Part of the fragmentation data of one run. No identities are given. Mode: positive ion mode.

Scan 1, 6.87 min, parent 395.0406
129.031 / 100%; 209.042 / 61%; 177.016 / 16%; 149.021 / 9%; 121.026 / 8%; 217.823 / 3%

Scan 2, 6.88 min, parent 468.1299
209.042 / 100%; 129.031 / 62%; 74.097 / 48%; 177.015 / 10%; 149.021 / 5%; 129.900 / 3%; 57.071 / 3%

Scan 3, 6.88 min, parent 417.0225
231.024 / 100%; 216.001 / 30%; 201.013 / 15%; 125.936 / 15%; 156.988 / 11%; 129.031 / 11%; 318.988 / 5%; 149.021 / 4%; 417.018 / 4%; 303.323 / 3%; 62.982 / 3%

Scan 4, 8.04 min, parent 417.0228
231.024 / 100%; 172.011 / 54%; 216.001 / 21%; 187.034 / 16%; 125.936 / 16%; 129.032 / 14%; 170.967 / 13%; 293.076 / 11%; 198.998 / 4%

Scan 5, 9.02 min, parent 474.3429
74.097 / 100%; 217.254 / 29%; 451.049 / 16%; 303.334 / 9%; 407.064 / 8%; 105.909 / 6%; 57.071 / 6%; 65.053 / 5%; 136.899 / 4%; 96.121 / 4%; 101.929 / 4%

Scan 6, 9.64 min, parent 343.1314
343.132 / 100%; 297.223 / 19%; 225.163 / 17%; 169.101 / 13%; 95.016 / 8%; 95.086 / 8%; 303.326 / 7%; 269.157 / 6%; 183.116 / 5%; 289.933 / 5%

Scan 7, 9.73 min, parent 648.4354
74.097 / 100%; 57.071 / 10%; 303.313 / 10%; 303.346 / 6%

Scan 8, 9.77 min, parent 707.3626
707.362 / 100%; 587.413 / 20%; 217.080 / 15%; 303.335 / 4%; 142.939 / 3%; 456.493 / 2%; 547.352 / 2%; 339.802 / 2%

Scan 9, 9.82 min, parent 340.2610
74.097 / 100%; 98.985 / 48%; 57.071 / 14%; 219.897 / 8%; 155.047 / 5%

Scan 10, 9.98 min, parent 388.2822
388.283 / 100%; 217.028 / 12%; 74.097 / 11%; 303.326 / 5%; 217.054 / 4%

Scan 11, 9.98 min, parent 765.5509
74.097 / 100%; 217.134 / 13%; 217.161 / 11%; 612.507 / 5%; 303.342 / 5%; 139.015 / 4%; 246.195 / 4%; 303.308 / 4%; 57.071 / 4%; 178.917 / 4%; 93.856 / 4%; 578.416 / 3%; 618.059 / 3%; 717.217 / 3%; 105.934 / 3%; 238.223 / 3%; 111.042 / 3%

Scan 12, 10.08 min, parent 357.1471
357.147 / 100%; 216.860 / 21%; 216.834 / 13%; 303.328 / 12%; 81.070 / 5%; 102.113 / 5%; 67.886 / 4%

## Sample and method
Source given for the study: environmental samples
MS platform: Q Exactive HF
Preparation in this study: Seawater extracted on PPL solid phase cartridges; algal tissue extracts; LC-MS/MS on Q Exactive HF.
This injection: material: algal tissue extract; setting: kelp forest site 2
Project: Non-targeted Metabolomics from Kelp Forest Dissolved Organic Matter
